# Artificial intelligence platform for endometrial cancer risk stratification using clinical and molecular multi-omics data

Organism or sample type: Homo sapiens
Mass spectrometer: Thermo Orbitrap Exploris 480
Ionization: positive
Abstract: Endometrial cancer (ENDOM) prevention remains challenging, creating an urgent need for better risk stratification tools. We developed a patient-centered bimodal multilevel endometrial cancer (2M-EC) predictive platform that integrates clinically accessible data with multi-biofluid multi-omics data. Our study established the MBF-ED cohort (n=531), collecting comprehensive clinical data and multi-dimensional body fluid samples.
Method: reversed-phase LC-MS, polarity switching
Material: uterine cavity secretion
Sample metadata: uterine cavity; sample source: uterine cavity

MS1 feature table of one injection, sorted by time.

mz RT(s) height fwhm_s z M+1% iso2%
699.525 649 1.4e6 5 - - -
861.623 649 1.0e6 5 - - -
482.324 649 1.0e6 4 - - -
465.389 649 8.3e5 3 - - -
450.018 649 7.9e5 8 - - -
451.362 650 1.2e7 3 1 23 -
385.292 650 9.8e6 3 1 24 -
495.389 650 9.7e6 4 1 29 -
677.480 650 9.0e6 3 1 39 -
501.376 650 8.8e6 4 1 33 -
589.428 650 8.7e6 4 1 36 -
441.329 650 8.6e6 3 2 51 -
539.415 650 8.6e6 4 1 34 -
583.441 650 8.0e6 3 1 28 -
457.349 650 7.0e6 3 1 29 -
496.340 650 6.8e6 5 1 27 -
780.551 650 6.1e6 3 - - -
936.682 650 5.9e6 4 1 46 -
627.467 650 5.8e6 3 1 44 -
765.533 650 5.5e6 3 1 49 -
380.337 650 5.1e6 3 1 30 -
432.816 650 4.8e6 2 2 36 -
391.341 650 4.3e6 4 1 29 -
521.385 650 4.3e6 3 2 54 -
499.372 650 4.3e6 3 2 62 -
71.611 650 4.1e6 3 - - -
455.346 650 4.0e6 3 2 68 -
76.503 650 3.8e6 3 - - -
508.003 650 3.7e6 7 - - -
543.398 650 3.5e6 4 2 49 -
413.323 650 3.4e6 4 - - -
84.081 650 3.4e6 13 - - -
319.284 650 3.3e6 3 - - -
611.472 650 3.3e6 4 1 33 -
685.520 650 3.1e6 3 - - -
671.494 650 3.1e6 3 1 52 -
565.410 650 2.9e6 3 - - -
715.519 650 2.9e6 3 - - -
980.709 650 2.8e6 4 1 49 -
729.547 650 2.7e6 3 - - -
341.266 650 2.6e6 3 - - -
522.355 650 2.6e6 3 - - -
408.368 650 2.5e6 3 - - -
424.819 650 2.5e6 3 - - -
446.832 650 2.4e6 4 - - -
773.573 650 2.2e6 3 - - -
641.494 650 2.1e6 3 - - -
1024.734 650 2.0e6 3 - - -
587.423 650 1.9e6 4 2 56 -
520.337 650 1.9e6 5 - - -
518.322 650 1.8e6 5 - - -
369.297 650 1.7e6 3 - - -
830.565 650 1.7e6 11 - - -
817.597 650 1.6e6 3 - - -
79.617 650 1.5e6 3 - - -
828.550 650 1.4e6 3 - - -
76.614 650 1.4e6 3 - - -
546.352 650 1.3e6 4 - - -
71.722 650 1.3e6 3 - - -
415.253 650 1.2e6 3 - - -
84.509 650 1.2e6 3 - - -
608.385 650 1.1e6 3 - - -
743.545 650 9.9e5 9 - - -
89.060 650 9.9e5 5 - - -
142.938 650 9.9e5 5 - - -
554.425 650 9.8e5 5 - - -
459.280 650 9.1e5 5 - - -
133.086 650 8.5e5 5 - - -
790.560 650 8.3e5 3 - - -
908.650 650 1.1e7 3 1 56 19
463.342 650 1.1e7 3 2 53 -
781.525 650 8.8e6 3 1 34 15
485.356 650 8.3e6 4 2 51 -
419.316 650 7.6e6 3 2 41 -
507.369 650 7.6e6 3 2 55 -
825.554 650 6.3e6 3 1 39 -
529.382 650 6.1e6 3 2 59 -
665.423 650 5.8e6 4 1 33 -
410.803 650 5.6e6 3 2 26 -
952.677 650 5.2e6 4 1 55 19
551.395 650 5.0e6 3 2 35 -
621.396 650 4.1e6 5 1 40 -
577.370 650 4.0e6 5 1 32 -
709.449 650 3.8e6 5 1 37 -
869.580 650 3.4e6 3 1 45 -
164.920 650 3.1e6 7 - - -
753.475 650 3.1e6 5 1 43 -
81.395 650 3.1e6 3 - - -
454.829 650 2.9e6 3 2 39 -
797.501 650 2.7e6 3 - - -
996.703 650 2.6e6 4 1 58 -
533.344 650 2.4e6 7 1 39 -
529.985 650 2.3e6 7 - - -
86.286 650 2.2e6 3 - - -
476.842 650 2.2e6 3 - - -
573.408 650 2.2e6 5 - - -
595.421 650 1.9e6 4 2 86 -
913.605 650 1.8e6 3 - - -
551.967 650 1.5e6 6 - - -
609.437 650 1.5e6 3 - - -
841.528 650 1.5e6 4 - - -
489.318 650 1.3e6 7 - - -
498.856 650 1.2e6 3 - - -
469.347 650 1.0e6 5 - - -
573.948 650 1.0e6 6 - - -
1040.729 651 1.3e6 4 - - -
617.434 651 1.2e6 3 - - -
140.105 652 5.8e6 13 1 8 -
228.984 652 1.5e6 7 - - -
393.209 652 9.2e5 6 - - -
154.120 653 3.6e6 12 - - -
305.157 653 1.7e6 8 - - -
428.037 653 8.6e5 12 - - -
437.235 653 7.0e5 2 - - -
268.999 654 4.2e6 23 - - -
186.995 654 3.7e6 21 - - -
128.953 654 9.7e5 6 - - -
138.089 654 8.8e5 15 - - -
119.126 655 5.4e6 7 - - -
164.930 655 8.1e5 8 - - -
103.087 655 7.9e5 14 - - -
102.125 656 7.6e5 5 - - -
104.992 658 8.3e6 13 - - -
288.992 658 7.8e5 7 - - -
184.082 658 4.2e6 11 1 9 12
247.004 658 3.6e6 12 1 14 17
124.024 659 2.4e6 13 - - -
165.051 659 2.3e6 13 1 9 15
160.045 659 1.4e6 17 - - -
404.993 659 1.1e6 13 1 26 -
329.007 659 1.1e6 12 1 23 -
426.987 659 1.1e6 14 - - -
203.113 659 9.1e5 9 - - -
282.014 659 8.7e5 14 - - -
364.978 659 7.4e5 10 - - -
158.049 660 2.8e6 12 - - -
304.970 660 1.3e6 13 - - -
176.023 660 1.0e6 32 - - -
180.978 660 9.2e6 19 1 5 -
181.028 660 3.7e6 11 1 9 -
200.059 660 3.4e6 10 1 8 -
97.991 660 2.2e6 15 - - -
322.990 660 1.7e6 17 1 21 -
155.013 660 1.2e6 24 - - -
112.978 660 9.9e5 11 - - -
356.978 660 7.5e5 11 - - -
341.000 660 6.7e5 11 - - -
420.971 661 3.5e6 11 1 10 -
277.993 661 1.2e6 41 - - -
292.986 661 1.0e6 32 - - -
380.956 661 1.0e6 13 - - -
298.953 661 9.0e5 9 - - -
154.977 661 8.4e5 8 - - -
330.969 661 6.5e5 12 - - -
344.984 662 7.7e6 16 1 10 -
338.968 662 5.9e6 16 1 9 -
82.537 662 2.6e6 37 - - -
190.012 662 1.6e6 9 - - -
297.991 662 1.5e6 11 - - -
502.973 662 1.2e6 15 1 20 -
81.521 662 9.3e5 30 - - -
362.957 662 6.6e5 11 - - -
200.997 662 6.6e5 11 - - -
248.066 662 6.6e5 8 - - -
198.989 662 2.9e6 18 - - -
175.985 662 2.6e6 32 - - -
157.975 662 2.5e6 28 - - -
199.001 662 1.7e6 12 - - -
158.972 662 1.7e6 15 - - -
99.512 662 1.3e6 23 - - -
176.983 662 1.1e6 16 - - -
159.970 662 9.9e5 29 - - -
280.954 662 9.8e5 11 - - -
139.988 662 7.3e5 11 - - -
317.022 662 7.2e5 11 - - -
143.995 662 7.1e5 26 - - -
311.269 663 3.3e6 3 - - -
261.131 663 2.3e6 10 - - -
349.183 663 1.3e6 3 - - -
333.251 663 1.3e6 3 - - -
393.209 663 9.1e5 3 - - -
360.958 663 8.6e5 14 - - -
437.236 663 7.7e5 3 - - -
118.086 663 7.4e5 3 - - -
104.992 664 7.3e6 15 - - -
88.112 664 9.3e6 12 - - -
90.526 664 3.4e6 33 - - -
195.989 664 1.6e6 46 - - -
98.975 666 1.2e7 4 - - -
99.531 666 8.0e5 24 - - -
79.018 668 5.4e6 11 - - -
70.013 670 3.2e6 13 - - -
79.018 671 6.3e6 3 - - -
124.024 674 2.1e6 37 - - -
79.018 674 6.7e6 4 - - -
88.023 674 1.6e6 21 - - -
70.013 677 4.4e6 9 - - -
71.029 677 1.7e6 19 - - -
97.991 678 1.9e6 8 - - -
79.018 680 8.1e6 9 - - -
70.013 684 4.5e6 7 - - -
88.023 690 1.6e6 5 - - -
88.023 692 1.4e6 4 - - -
104.992 693 3.4e6 15 - - -
79.018 699 6.6e6 14 - - -
88.023 699 1.5e6 6 - - -
104.992 701 2.9e6 5 - - -
88.023 702 1.3e6 3 - - -
88.023 705 1.3e6 6 - - -
79.018 709 5.8e6 12 - - -
88.023 711 1.2e6 5 - - -
102.128 713 2.6e6 5 - - -
